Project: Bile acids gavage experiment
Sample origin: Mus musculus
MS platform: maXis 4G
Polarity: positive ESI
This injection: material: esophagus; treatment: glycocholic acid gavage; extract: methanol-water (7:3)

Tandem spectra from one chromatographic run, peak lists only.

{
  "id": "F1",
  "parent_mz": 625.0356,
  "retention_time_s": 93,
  "peaks": [[204.9752,1.2],[245.9298,1.0],[248.9806,1.2],[267.9396,1.0],[292.9278,1.2],[309.9474,1.0],[329.9677,1.0],[331.9479,3.7],[351.9549,2.1],[393.9743,3.0],[413.9744,1.6],[415.9665,1.9],[455.9817,2.5],[475.9926,2.3],[477.9849,4.7],[478.9930,1.3],[540.0034,13.9],[541.0090,4.6],[558.0180,4.1],[622.0283,100.0],[622.9550,1.7],[623.0316,23.8]]
}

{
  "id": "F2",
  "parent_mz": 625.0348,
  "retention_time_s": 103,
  "peaks": [[248.9793,2.8],[269.9374,1.7],[287.9478,1.4],[289.9457,2.0],[312.9218,1.8],[331.9516,1.7],[332.9351,1.6],[351.9610,1.4],[353.9441,1.8],[393.9690,5.7],[413.9670,1.6],[415.9762,2.5],[455.9899,6.6],[458.9962,1.4],[475.9958,4.5],[476.9931,1.8],[477.9901,8.8],[540.0053,17.3],[541.0118,3.4],[558.0109,5.5],[622.0276,100.0],[623.0297,26.5]]
}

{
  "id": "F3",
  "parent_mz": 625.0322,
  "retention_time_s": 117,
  "peaks": [[125.9927,1.5],[285.9579,1.3],[288.9265,1.5],[289.9493,3.0],[331.9509,3.5],[351.9615,1.8],[371.9696,2.1],[393.9667,5.7],[396.9662,1.6],[413.9662,1.4],[415.9702,3.5],[455.9837,3.4],[457.9813,1.4],[475.9904,5.1],[477.9877,10.5],[478.9920,2.7],[540.0059,20.8],[541.0045,3.7],[558.0103,4.4],[559.0265,1.4],[622.0265,100.0],[623.0313,26.1]]
}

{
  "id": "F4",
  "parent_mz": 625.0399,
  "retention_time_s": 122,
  "peaks": [[250.9758,1.1],[292.9203,1.2],[311.9471,1.1],[331.9503,1.9],[351.9628,1.4],[391.9662,1.0],[393.9751,3.1],[395.9677,2.2],[396.9722,1.0],[413.9695,2.2],[415.9611,1.5],[455.9922,3.6],[475.9951,3.3],[477.9827,6.1],[478.9980,1.0],[540.0023,15.0],[540.9985,1.4],[558.0112,4.1],[559.0151,1.9],[622.0260,100.0],[623.0303,34.4]]
}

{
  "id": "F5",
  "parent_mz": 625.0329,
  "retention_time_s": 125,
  "peaks": [[243.9344,1.3],[267.9435,1.5],[290.9272,1.8],[331.9525,1.7],[351.9534,2.0],[373.9657,1.8],[393.9700,3.6],[411.9747,1.8],[413.9730,1.3],[415.9689,3.8],[455.9952,3.1],[457.9841,1.9],[475.9959,5.1],[477.9857,3.4],[478.9912,1.2],[540.0021,13.8],[541.0062,2.9],[558.0115,4.3],[559.0217,1.3],[621.9241,1.3],[622.0272,100.0],[623.0321,23.6]]
}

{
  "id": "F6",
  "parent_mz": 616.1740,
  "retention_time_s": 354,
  "peaks": [[113.0386,2.5],[126.0230,2.5],[135.0040,5.7],[141.0752,2.8],[184.8912,2.8],[208.9711,2.6],[213.1653,2.4],[242.0257,2.8],[247.0106,3.1],[286.2409,2.5],[462.2708,7.4],[498.1406,4.0],[505.2836,2.7],[555.1929,4.2],[556.1558,2.6],[556.1981,6.0],[557.1613,52.1],[558.0788,3.3],[558.1613,28.3],[559.1659,4.6],[614.1832,7.8],[616.1740,100.0]]
}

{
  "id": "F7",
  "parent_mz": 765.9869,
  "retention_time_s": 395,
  "peaks": [[104.1078,19.1],[108.0122,2.0],[140.0662,1.7],[146.9878,1.7],[184.0701,6.6],[185.0692,2.2],[228.1347,2.1],[459.2458,6.9],[460.2491,4.3],[477.2726,1.7],[496.3384,2.1],[510.3541,1.7],[518.3204,100.0],[519.2756,2.2],[519.3229,34.6],[520.3249,7.5],[553.3233,1.9],[573.5050,1.7],[599.4507,1.7],[635.0538,1.6]]
}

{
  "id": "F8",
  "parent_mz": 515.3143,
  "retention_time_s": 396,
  "peaks": [[86.0961,2.6],[104.1079,43.8],[105.1156,1.9],[140.0693,1.7],[146.9818,8.6],[155.0680,1.1],[219.9095,1.5],[313.2746,7.5],[415.2137,1.2],[459.1400,2.1],[459.2447,100.0],[460.1993,2.7],[460.2481,6.6]]
}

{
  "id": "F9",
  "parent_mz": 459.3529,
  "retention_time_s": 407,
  "peaks": [[176.9898,21.5],[195.0023,8.3],[341.1969,5.5],[417.2419,12.2],[418.2366,7.2],[459.3546,100.0]]
}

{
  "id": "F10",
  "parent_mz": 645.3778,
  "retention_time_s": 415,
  "peaks": [[91.0530,8.7],[109.0997,6.3],[122.0614,11.2],[123.0625,7.7],[135.0018,10.9],[152.0696,34.0],[184.0668,6.9],[188.0913,57.7],[189.0958,7.0],[206.1050,6.7],[220.0382,8.4],[286.9909,8.4],[294.0656,14.0],[304.9286,7.0],[341.2546,7.6],[341.3020,100.0],[342.3017,27.2],[343.3154,8.0],[542.3188,7.5],[560.3354,37.5],[608.3431,7.4],[643.2794,7.4]]
}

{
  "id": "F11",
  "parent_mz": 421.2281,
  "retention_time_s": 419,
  "peaks": [[81.0725,4.7],[84.0828,8.4],[85.0292,100.0],[93.0712,5.5],[95.0891,8.6],[99.0797,5.3],[107.0861,4.6],[109.1029,9.4],[135.0024,4.5],[137.0863,3.9],[141.1316,4.4],[144.0994,27.6],[149.0145,3.8],[151.1107,4.5],[161.1324,4.0],[189.1709,3.5],[199.0994,3.7],[221.0422,4.9],[236.9715,4.3],[245.2160,3.5],[321.1339,5.4]]
}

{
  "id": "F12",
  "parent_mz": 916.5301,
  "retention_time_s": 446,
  "peaks": [[104.1060,17.1],[135.0025,71.9],[146.9817,60.3],[175.1398,11.2],[184.0724,26.1],[251.1257,14.6],[270.9848,14.9],[315.0021,14.6],[358.0372,13.6],[359.0278,24.9],[401.0158,13.1],[472.9039,11.5],[510.2967,10.1],[597.4789,31.9],[598.5018,14.6],[721.4722,45.5],[722.4852,19.8],[723.4940,13.1],[780.5495,100.0],[781.5487,31.5],[782.5464,20.2],[804.5477,12.1]]
}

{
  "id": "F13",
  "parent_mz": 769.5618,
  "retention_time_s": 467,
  "peaks": [[89.0579,4.5],[184.0719,100.0],[185.0766,5.3],[369.1743,4.0],[389.2964,4.7],[401.0258,4.0],[406.2977,3.8],[409.1811,4.6],[625.5081,5.3],[758.5628,15.4],[759.5726,9.5]]
}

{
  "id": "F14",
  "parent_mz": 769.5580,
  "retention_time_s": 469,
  "peaks": [[124.9982,3.2],[125.1318,4.2],[158.1280,3.1],[164.9882,3.6],[184.0718,100.0],[185.0775,6.8],[187.1332,3.6],[270.9916,4.6],[395.1935,3.2],[627.5311,15.0],[721.4594,4.0],[722.4941,3.1],[756.5342,3.2],[757.5372,3.3],[758.5590,11.7],[759.5588,11.4],[760.5561,5.6],[769.5630,4.8]]
}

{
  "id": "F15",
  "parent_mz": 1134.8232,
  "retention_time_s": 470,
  "peaks": [[270.9659,4.5],[382.9764,4.5],[598.4893,4.3],[721.4551,7.1],[721.4904,5.5],[722.4503,5.3],[780.5496,100.0],[781.5438,37.6],[782.5514,20.9],[782.8273,5.8],[801.0668,4.9]]
}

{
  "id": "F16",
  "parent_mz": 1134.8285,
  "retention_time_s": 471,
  "peaks": [[135.0011,2.0],[197.1184,2.2],[316.0059,2.0],[689.9987,2.1],[721.4779,9.6],[722.4664,3.6],[723.4798,2.7],[780.3347,2.0],[780.5469,100.0],[781.5526,52.2],[782.5630,20.5],[783.5642,4.4]]
}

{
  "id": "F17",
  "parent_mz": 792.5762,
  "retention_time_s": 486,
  "peaks": [[86.0992,5.3],[146.1172,4.7],[146.9785,9.5],[153.1266,6.6],[165.1640,4.0],[169.0981,4.4],[184.0719,100.0],[185.0789,10.3],[186.0747,8.5],[204.1789,4.1],[221.1486,4.8],[450.3479,6.0],[575.4994,5.4],[605.5554,10.5],[606.5339,10.4],[651.5284,7.9],[653.5500,7.9],[654.5589,4.3],[721.4553,5.3],[733.5164,5.4],[780.5413,6.0],[781.5375,4.4]]
}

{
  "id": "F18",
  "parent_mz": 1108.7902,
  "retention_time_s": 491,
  "peaks": [[86.0980,1.6],[146.9807,1.0],[597.4867,1.2],[721.4859,10.9],[722.4813,3.6],[723.4881,1.9],[779.4851,1.1],[780.4402,2.9],[780.5504,100.0],[781.4330,1.1],[781.5556,33.9],[782.3004,1.3],[782.5637,13.0],[783.5590,5.4],[784.5780,1.8]]
}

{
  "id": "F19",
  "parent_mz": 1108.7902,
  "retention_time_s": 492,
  "peaks": [[165.1650,1.0],[184.0731,1.2],[373.2127,1.2],[597.4822,1.1],[598.4877,1.2],[721.4810,7.4],[722.4890,3.9],[723.4916,2.0],[778.5281,1.6],[780.5495,100.0],[781.4199,1.6],[781.5511,46.6],[782.5560,23.2],[783.5718,3.6],[784.5475,1.8]]
}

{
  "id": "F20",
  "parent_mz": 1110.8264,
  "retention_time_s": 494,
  "peaks": [[146.9806,3.4],[184.0776,1.5],[500.0258,1.3],[511.2921,1.2],[597.4719,1.3],[721.4692,5.1],[722.5101,1.7],[723.4724,1.5],[780.4078,1.9],[780.5466,100.0],[781.5510,47.8],[782.5613,13.6],[783.5156,1.5],[783.5587,5.3]]
}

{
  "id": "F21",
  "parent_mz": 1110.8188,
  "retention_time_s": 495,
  "peaks": [[146.9795,2.1],[324.2719,1.4],[372.0741,1.7],[441.1960,1.6],[597.4723,1.4],[600.4520,1.6],[721.4749,6.9],[722.4771,1.7],[745.0470,1.7],[780.5502,100.0],[781.5510,42.9],[782.5635,24.2],[783.5607,6.2],[783.5991,4.2],[784.6000,1.7],[807.5534,1.4]]
}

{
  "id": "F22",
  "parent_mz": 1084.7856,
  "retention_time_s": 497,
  "peaks": [[146.9773,3.6],[148.9805,2.3],[162.0462,2.6],[183.1050,2.1],[184.0752,4.7],[524.3109,2.4],[597.4892,3.6],[697.4709,3.3],[721.3788,2.1],[721.4773,12.2],[722.4688,4.7],[724.5097,2.1],[755.5436,4.1],[756.5398,4.7],[757.5435,6.3],[780.5494,100.0],[781.5567,37.7],[782.5729,22.4],[783.5599,8.8],[784.5743,2.3],[807.5720,2.2],[838.5119,2.1]]
}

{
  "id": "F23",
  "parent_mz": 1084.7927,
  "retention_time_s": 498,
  "peaks": [[280.1224,1.6],[597.4882,3.3],[721.4835,6.4],[722.4818,4.2],[723.4813,1.5],[724.5209,1.0],[754.5538,1.2],[756.5495,2.9],[778.5300,1.2],[780.4337,2.9],[780.5507,100.0],[781.1873,1.3],[781.5566,40.0],[782.5640,19.7],[783.5638,7.1],[784.5681,1.0]]
}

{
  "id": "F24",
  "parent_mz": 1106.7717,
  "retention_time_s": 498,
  "peaks": [[483.1829,4.0],[555.2521,4.2],[721.4583,8.8],[722.4860,17.6],[722.9295,4.0],[780.5535,100.0],[781.5513,42.5],[782.5472,19.4],[806.5665,6.7],[807.5462,6.2]]
}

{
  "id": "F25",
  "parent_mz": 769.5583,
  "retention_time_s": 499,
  "peaks": [[86.0990,3.8],[184.0724,100.0],[185.0752,5.8],[186.0715,3.1],[191.1258,5.9],[203.1275,2.8],[246.1443,3.0],[291.1697,3.3],[329.1906,2.8],[330.2672,2.8],[597.4960,3.3],[625.5175,3.8],[626.5307,5.5],[627.5318,10.5],[628.5379,3.8],[721.4566,3.8],[722.4770,3.8],[756.5686,3.0],[758.4149,3.0],[758.5644,16.0],[759.5978,7.0],[769.5512,3.6]]
}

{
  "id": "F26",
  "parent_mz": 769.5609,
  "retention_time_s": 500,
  "peaks": [[89.0579,1.8],[117.0934,1.7],[151.0869,1.8],[159.1367,1.8],[177.0954,2.2],[184.0721,100.0],[185.0769,5.9],[191.1318,2.6],[204.0817,2.3],[360.8834,1.8],[405.1988,1.6],[625.5132,2.1],[626.5156,4.5],[627.5299,2.9],[628.5297,1.9],[629.5412,2.5],[721.4607,3.2],[756.5505,2.4],[758.5641,12.0],[759.5643,9.2],[760.5634,4.2],[761.5962,3.1]]
}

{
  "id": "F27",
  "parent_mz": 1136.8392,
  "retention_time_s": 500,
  "peaks": [[184.0667,14.0],[246.1165,4.6],[271.1432,4.6],[486.1906,4.6],[721.4788,10.0],[758.5737,4.5],[780.4818,10.3],[780.5507,100.0],[781.5494,48.2],[782.5543,23.5],[783.5629,12.6],[806.5513,11.0]]
}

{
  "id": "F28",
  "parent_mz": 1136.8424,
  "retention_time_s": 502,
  "peaks": [[180.1342,2.1],[193.0808,2.2],[597.4926,2.8],[721.4670,5.9],[722.4697,5.9],[780.5469,100.0],[781.4185,3.1],[781.5522,44.2],[782.4415,1.6],[782.5613,20.8],[783.5705,4.6],[784.5646,2.0],[808.5366,1.9],[808.5820,2.2],[835.6598,2.0],[1083.7664,1.7]]
}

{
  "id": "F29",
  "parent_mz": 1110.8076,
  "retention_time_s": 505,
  "peaks": [[134.9998,3.1],[146.9805,3.0],[415.0480,3.3],[721.4858,13.3],[722.4747,5.3],[754.5232,4.4],[756.5546,11.8],[757.5624,3.9],[780.5515,100.0],[781.4665,2.8],[781.5513,50.0],[782.5643,26.3],[783.5659,11.2],[785.1556,2.8],[806.5534,3.4],[808.5884,5.8]]
}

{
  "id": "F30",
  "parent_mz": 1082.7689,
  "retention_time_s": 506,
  "peaks": [[455.2854,6.3],[637.9646,4.9],[721.4900,14.0],[780.5527,100.0],[781.5506,51.7],[782.5594,21.5],[806.5784,7.1],[1082.7847,19.8]]
}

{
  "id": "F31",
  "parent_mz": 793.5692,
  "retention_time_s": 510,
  "peaks": [[117.0772,4.8],[133.1038,4.4],[146.9810,16.7],[155.0022,4.0],[184.0724,100.0],[185.0788,9.9],[186.0760,8.5],[189.1321,4.0],[191.1093,5.1],[191.1269,5.9],[348.9713,3.9],[389.3083,3.9],[395.2213,3.8],[597.4870,3.8],[599.4872,3.9],[605.5536,10.5],[606.5523,6.3],[651.5361,7.5],[653.5434,6.4],[654.5453,7.2],[780.5489,6.1],[781.5673,5.6]]
}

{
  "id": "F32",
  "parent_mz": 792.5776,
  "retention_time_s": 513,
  "peaks": [[137.0639,6.2],[147.0955,7.9],[159.1425,5.9],[161.1199,6.1],[163.1359,5.7],[184.0722,100.0],[185.0748,5.1],[205.1446,7.6],[267.1799,5.8],[334.1986,5.1],[362.0922,6.0],[605.5462,19.5],[606.5503,9.1],[651.5139,5.5],[651.5525,7.5],[652.5609,5.7],[653.5588,7.8],[721.4789,8.0],[758.5407,5.5],[780.5488,18.3],[790.6019,7.3],[792.5811,13.4]]
}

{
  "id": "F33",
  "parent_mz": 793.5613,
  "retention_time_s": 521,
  "peaks": [[89.0660,5.6],[103.0760,5.0],[146.9803,9.8],[147.1012,8.3],[177.1109,4.8],[184.0722,100.0],[191.1275,7.3],[252.1761,5.6],[321.1257,5.2],[339.2893,6.6],[597.4918,7.1],[605.5511,17.4],[606.5590,7.2],[607.5609,7.9],[652.5369,7.0],[655.5751,7.3],[721.4708,6.4],[747.4896,5.5],[780.4449,5.9],[780.5414,27.9],[781.5536,9.1],[785.5242,5.0]]
}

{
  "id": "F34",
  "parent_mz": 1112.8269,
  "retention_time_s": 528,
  "peaks": [[184.0743,4.5],[187.1287,4.3],[298.1296,3.7],[721.4733,13.9],[780.5495,100.0],[781.5518,36.1],[782.5695,19.3],[783.5192,3.9],[1066.3588,3.7]]
}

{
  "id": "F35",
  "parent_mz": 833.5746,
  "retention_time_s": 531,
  "peaks": [[86.0959,10.7],[89.0591,7.5],[117.0719,8.8],[133.0814,8.8],[135.0055,8.0],[146.9816,44.8],[148.9870,7.6],[177.1139,8.3],[184.0756,100.0],[185.0741,12.1],[189.1561,7.4],[191.1244,10.7],[194.1343,7.4],[646.4849,12.8],[647.5037,22.4],[648.5051,15.5],[651.5347,10.0],[652.5244,10.4],[771.5114,12.6],[773.4943,9.6],[830.5582,7.9],[831.5896,11.0]]
}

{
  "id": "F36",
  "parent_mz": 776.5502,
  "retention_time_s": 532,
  "peaks": [[86.0986,8.6],[109.1028,2.1],[146.9818,94.9],[164.9911,3.7],[177.1181,2.0],[184.0724,27.5],[239.2370,2.4],[263.2363,2.8],[385.2683,3.7],[386.2775,2.2],[415.2179,2.4],[441.2361,3.0],[465.2410,4.5],[478.3250,1.9],[502.3326,3.0],[575.5018,38.1],[576.5000,2.8],[597.4857,100.0],[598.4825,8.4],[721.4037,3.9],[721.4766,93.6],[722.4725,10.0]]
}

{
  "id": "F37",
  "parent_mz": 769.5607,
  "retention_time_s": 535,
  "peaks": [[129.0922,4.0],[133.0890,7.1],[137.1261,4.5],[147.1026,4.4],[177.1130,3.3],[184.0730,100.0],[185.0758,3.8],[191.1283,5.9],[193.1164,2.9],[207.1480,3.4],[327.2213,3.0],[341.3091,4.4],[598.4843,3.5],[625.5065,4.9],[626.5325,3.8],[627.5331,35.8],[628.5377,19.4],[629.5399,4.7],[758.5659,10.2],[759.5649,6.4],[766.5317,3.1],[767.5673,5.8]]
}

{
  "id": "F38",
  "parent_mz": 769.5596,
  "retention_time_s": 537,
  "peaks": [[125.0040,6.1],[133.0853,4.8],[145.0868,4.0],[183.0597,4.0],[184.0732,100.0],[197.9268,3.6],[237.1539,4.2],[239.0819,4.9],[263.1367,3.8],[274.1701,3.8],[341.3209,3.8],[353.1700,4.0],[394.2563,3.7],[597.4821,7.5],[627.5313,67.5],[628.5427,22.8],[629.5483,9.8],[721.4852,8.2],[758.5792,16.5],[759.5706,10.7],[760.5670,6.0],[766.5719,4.8]]
}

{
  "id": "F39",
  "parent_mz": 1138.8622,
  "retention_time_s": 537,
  "peaks": [[184.0815,5.2],[721.4738,4.8],[780.5515,100.0],[781.5512,42.4],[782.5682,16.5],[783.5753,7.0],[806.5594,3.2],[807.5654,4.3],[808.6073,3.2]]
}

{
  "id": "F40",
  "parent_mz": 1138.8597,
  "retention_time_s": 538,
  "peaks": [[155.0647,2.6],[161.1159,3.3],[184.0740,10.2],[231.1571,2.3],[350.1674,2.5],[363.2140,2.4],[721.4750,10.7],[744.6248,2.7],[754.5453,2.4],[758.5883,4.8],[780.4502,5.3],[780.5496,100.0],[781.5562,38.2],[782.5662,23.7],[783.5760,7.4],[807.5646,3.3]]
}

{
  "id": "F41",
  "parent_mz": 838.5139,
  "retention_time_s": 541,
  "peaks": [[89.0600,9.5],[94.0724,6.4],[133.0827,6.3],[133.1055,7.3],[140.0742,6.2],[147.0955,8.1],[161.1200,6.9],[163.0141,6.4],[175.1300,8.1],[177.1129,10.2],[184.0724,100.0],[380.2671,6.6],[409.2547,6.7],[465.2355,5.9],[524.1300,5.8],[597.4721,6.0],[654.6140,8.1],[721.5040,6.8],[768.4920,6.7],[776.5983,6.2],[778.6138,6.9],[780.5538,20.6]]
}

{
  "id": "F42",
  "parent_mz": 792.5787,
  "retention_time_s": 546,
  "peaks": [[123.0851,5.2],[129.0917,7.1],[147.0955,7.9],[155.0005,6.0],[161.1166,5.6],[164.0134,5.3],[173.1272,6.2],[184.0729,100.0],[185.0745,11.7],[203.1292,4.9],[293.1481,5.3],[301.1534,5.3],[526.3022,8.0],[551.3214,5.8],[605.5413,5.7],[651.5323,5.6],[651.5688,6.1],[653.5483,6.1],[780.5603,12.8],[781.5678,5.6],[789.6276,6.3],[790.5406,15.4]]
}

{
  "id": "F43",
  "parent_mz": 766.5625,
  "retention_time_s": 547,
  "peaks": [[117.0956,3.2],[133.0880,5.8],[146.9744,5.8],[181.1086,3.7],[184.0742,100.0],[185.0737,13.0],[186.0766,4.4],[191.1247,4.3],[191.1416,4.3],[265.1907,6.3],[267.2641,3.5],[269.2242,3.4],[330.2862,4.3],[341.3046,13.1],[498.3261,3.1],[597.4861,6.3],[598.4910,7.9],[627.5391,24.6],[628.5472,11.7],[721.4841,5.8],[722.4974,4.6],[758.5728,3.8]]
}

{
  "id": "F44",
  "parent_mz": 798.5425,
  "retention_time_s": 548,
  "peaks": [[117.0909,4.3],[129.0927,4.4],[145.1032,4.4],[146.9835,15.8],[147.0947,6.1],[171.1234,4.0],[177.1101,6.8],[184.0717,100.0],[185.0785,9.6],[191.1313,5.1],[240.1268,4.5],[257.1406,7.2],[263.2098,4.8],[270.9873,4.5],[293.1147,4.4],[318.2159,3.9],[319.2674,4.0],[480.8893,4.3],[630.4590,4.0],[747.4934,5.7],[755.4881,5.7],[796.5643,11.3]]
}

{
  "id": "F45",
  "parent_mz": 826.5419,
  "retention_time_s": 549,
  "peaks": [[98.9874,4.9],[103.0764,8.3],[133.0881,14.2],[146.9809,22.6],[147.1013,6.1],[147.1173,4.7],[184.0744,100.0],[205.1422,11.7],[221.1329,4.6],[306.9624,4.4],[314.9840,4.6],[519.3102,4.4],[645.4743,9.7],[646.4826,6.5],[721.4679,6.5],[756.5726,5.8],[757.5414,5.2],[768.4397,4.3],[769.4666,9.8],[770.4800,10.2],[771.4801,9.6],[780.5052,5.2]]
}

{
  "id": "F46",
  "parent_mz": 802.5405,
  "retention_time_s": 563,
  "peaks": [[86.0986,5.9],[115.0839,3.8],[133.0854,5.6],[139.1183,3.4],[146.9816,38.3],[159.1375,3.8],[169.0827,3.6],[177.1089,4.4],[184.0731,100.0],[235.1597,4.5],[441.2301,3.5],[524.2960,3.7],[601.5223,4.0],[619.4658,9.2],[620.4990,3.9],[621.4371,4.4],[621.4962,6.9],[623.5007,24.2],[743.4577,4.5],[745.4697,7.2],[747.4872,13.3],[748.4959,3.6]]
}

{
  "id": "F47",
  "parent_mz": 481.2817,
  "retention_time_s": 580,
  "peaks": [[165.0909,5.3],[178.0324,5.2],[194.0958,6.7],[293.1735,5.7],[309.2841,4.9],[348.1824,5.5],[479.2672,5.6],[481.2806,100.0]]
}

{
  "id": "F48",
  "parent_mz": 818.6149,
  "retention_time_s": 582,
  "peaks": [[89.0625,2.0],[103.0743,1.7],[109.1010,2.9],[159.1334,1.8],[165.0916,1.5],[175.1371,2.5],[177.1114,2.1],[184.0350,1.7],[184.0732,35.5],[185.0806,2.4],[191.1283,4.5],[215.1380,1.6],[235.1497,2.2],[283.1830,1.8],[330.7178,1.8],[360.3274,1.9],[481.2797,100.0],[482.2865,19.5],[483.2940,4.2],[484.2849,2.0],[499.2753,1.9],[522.2937,1.5]]
}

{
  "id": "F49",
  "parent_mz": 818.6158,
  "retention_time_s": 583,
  "peaks": [[117.0892,2.0],[133.0909,4.0],[147.0984,7.4],[161.1195,2.2],[164.0124,2.9],[177.1084,2.2],[184.0710,40.7],[191.1244,2.1],[195.0958,2.1],[205.1397,2.9],[206.1439,2.4],[221.1418,2.9],[237.1583,2.2],[257.1256,2.1],[360.3215,8.5],[481.2797,100.0],[482.2865,28.7],[483.2450,4.1],[483.2881,6.0],[635.4984,3.3],[796.5705,2.1],[816.5729,2.0]]
}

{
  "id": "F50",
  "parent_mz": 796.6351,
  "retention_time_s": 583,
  "peaks": [[103.0718,6.1],[125.1350,5.9],[133.0862,8.5],[147.0998,6.5],[159.1336,6.2],[184.0729,54.2],[191.1259,9.5],[203.1796,4.6],[235.1379,4.4],[263.1795,6.1],[291.1103,14.6],[292.1170,6.4],[338.3378,7.3],[347.1735,100.0],[348.1788,22.1],[403.2351,95.9],[404.2399,29.5],[405.2368,7.0],[459.2989,43.5],[460.3030,18.5],[653.5560,4.9],[654.5544,4.5]]
}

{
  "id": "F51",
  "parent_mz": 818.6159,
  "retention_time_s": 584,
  "peaks": [[101.0482,3.3],[103.0761,4.9],[115.0730,3.4],[117.0974,7.0],[131.0680,4.2],[133.0860,9.7],[146.9774,4.6],[147.0970,5.6],[159.1416,3.4],[163.0753,2.9],[175.1273,3.5],[177.1094,8.4],[184.0706,69.7],[185.0720,5.4],[205.1403,5.3],[235.1515,3.0],[249.1685,5.1],[315.0052,3.1],[481.2787,100.0],[482.2783,22.4],[572.3928,4.1],[679.4380,3.1]]
}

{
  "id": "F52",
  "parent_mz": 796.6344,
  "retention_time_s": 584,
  "peaks": [[103.0752,13.9],[124.0436,5.2],[133.0875,6.4],[146.9818,7.9],[147.0977,5.5],[164.0103,10.7],[164.9857,6.1],[181.0794,7.0],[184.0722,100.0],[185.0750,13.5],[203.1696,5.7],[217.1778,7.6],[291.1095,5.3],[321.3052,8.6],[337.1621,5.3],[337.1863,6.5],[347.1742,78.5],[348.1734,11.5],[403.2377,43.0],[404.2314,7.3],[459.2928,26.7],[460.3055,10.7]]
}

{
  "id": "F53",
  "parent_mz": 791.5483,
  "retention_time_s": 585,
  "peaks": [[89.0668,4.3],[102.0989,5.8],[119.0840,5.5],[133.0853,13.4],[135.0027,6.3],[147.1009,9.1],[164.0067,17.9],[177.1097,10.8],[184.0719,100.0],[185.0751,10.8],[191.1258,12.9],[191.1823,5.2],[199.0941,6.8],[241.1420,6.2],[339.2859,5.7],[506.2531,5.2],[649.5166,16.1],[650.5021,5.3],[651.5236,4.4],[653.5413,5.1],[747.5156,4.8],[788.5287,4.3]]
}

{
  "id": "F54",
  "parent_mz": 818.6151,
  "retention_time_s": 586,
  "peaks": [[99.0456,5.1],[103.0726,5.3],[117.0886,7.1],[129.0904,7.0],[145.1226,5.6],[146.9805,7.1],[147.0970,14.5],[175.1420,8.2],[177.1085,16.8],[184.0710,100.0],[185.0737,9.2],[189.1455,5.0],[208.1578,5.4],[270.9816,4.8],[323.1631,5.1],[481.2779,69.9],[482.2784,31.7],[505.3288,6.5],[635.4463,5.4],[760.4970,5.8],[762.4971,4.7],[795.5285,5.5]]
}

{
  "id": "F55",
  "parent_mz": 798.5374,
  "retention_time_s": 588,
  "peaks": [[83.0518,4.4],[123.0440,4.2],[133.0868,7.1],[135.0031,10.5],[147.1009,9.8],[164.0078,8.3],[177.1135,8.6],[178.0944,4.4],[184.0721,100.0],[185.0726,11.8],[191.1159,5.5],[192.1323,4.8],[227.1347,5.2],[339.1782,4.3],[347.1777,21.1],[349.1926,5.1],[376.1125,4.4],[383.2189,4.1],[403.2396,18.1],[404.2512,4.9],[461.2537,5.1],[573.3724,4.2]]
}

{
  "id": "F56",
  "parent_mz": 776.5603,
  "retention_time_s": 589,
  "peaks": [[89.0629,8.9],[109.1030,13.2],[133.0876,17.3],[135.0026,12.9],[146.9807,99.8],[147.1038,10.3],[161.1169,10.2],[177.1143,12.8],[184.0710,100.0],[191.1198,9.0],[205.1392,9.0],[206.1527,7.8],[237.1067,11.0],[307.3092,8.9],[385.2676,12.8],[386.2776,8.7],[392.2926,14.2],[402.2523,7.7],[575.5012,23.1],[597.4849,50.1],[721.4725,34.9],[722.4916,13.9]]
}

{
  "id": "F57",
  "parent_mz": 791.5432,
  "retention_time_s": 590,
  "peaks": [[129.0688,4.5],[146.9822,11.9],[147.1010,7.2],[159.1380,10.8],[161.1148,5.8],[164.0060,13.0],[175.1332,4.2],[184.0716,100.0],[185.0745,13.9],[191.1254,9.5],[195.1246,4.3],[214.1039,4.4],[226.9466,5.3],[327.1756,4.2],[373.2094,4.8],[506.2498,5.1],[598.4797,4.1],[649.5332,6.9],[650.5199,8.1],[651.5433,5.2],[780.5594,6.3],[791.5363,12.0]]
}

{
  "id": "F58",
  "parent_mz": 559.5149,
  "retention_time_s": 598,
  "peaks": [[80.9484,3.9],[101.0707,3.9],[111.0801,3.2],[124.0869,4.5],[135.0015,9.1],[145.1048,3.5],[151.0377,3.2],[175.0344,5.4],[183.0568,4.3],[216.9188,6.5],[221.1128,8.1],[221.1447,3.5],[233.1104,3.3],[251.0835,3.5],[306.2126,4.6],[367.1858,3.6],[454.2840,3.6],[559.5150,100.0]]
}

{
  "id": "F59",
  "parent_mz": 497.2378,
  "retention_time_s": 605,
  "peaks": [[90.9785,53.1],[121.0627,41.1],[122.0306,16.8],[123.0417,51.1],[135.0022,72.5],[158.9635,85.7],[165.0543,16.6],[177.0873,17.2],[179.0640,21.5],[179.1042,15.5],[181.0809,33.1],[195.0992,23.0],[226.9516,100.0],[237.1107,28.2],[251.1640,21.5],[267.1201,52.1],[295.1516,14.7],[318.7896,14.2],[381.8018,14.5],[429.3277,43.2],[495.2448,18.5],[495.2955,20.1]]
}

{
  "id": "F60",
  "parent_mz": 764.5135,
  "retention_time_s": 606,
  "peaks": [[129.0891,4.9],[133.0863,4.7],[164.0081,13.8],[169.0902,5.0],[184.0724,100.0],[185.0795,20.3],[224.1351,4.7],[228.1111,5.3],[253.1461,4.7],[267.1237,5.9],[269.1609,5.1],[329.0244,5.8],[357.0594,4.8],[366.1681,4.8],[405.1398,4.5],[441.2322,6.8],[475.9689,6.4],[508.2841,4.5],[623.5018,7.9],[627.5427,20.6],[760.5719,6.5],[762.5056,11.7]]
}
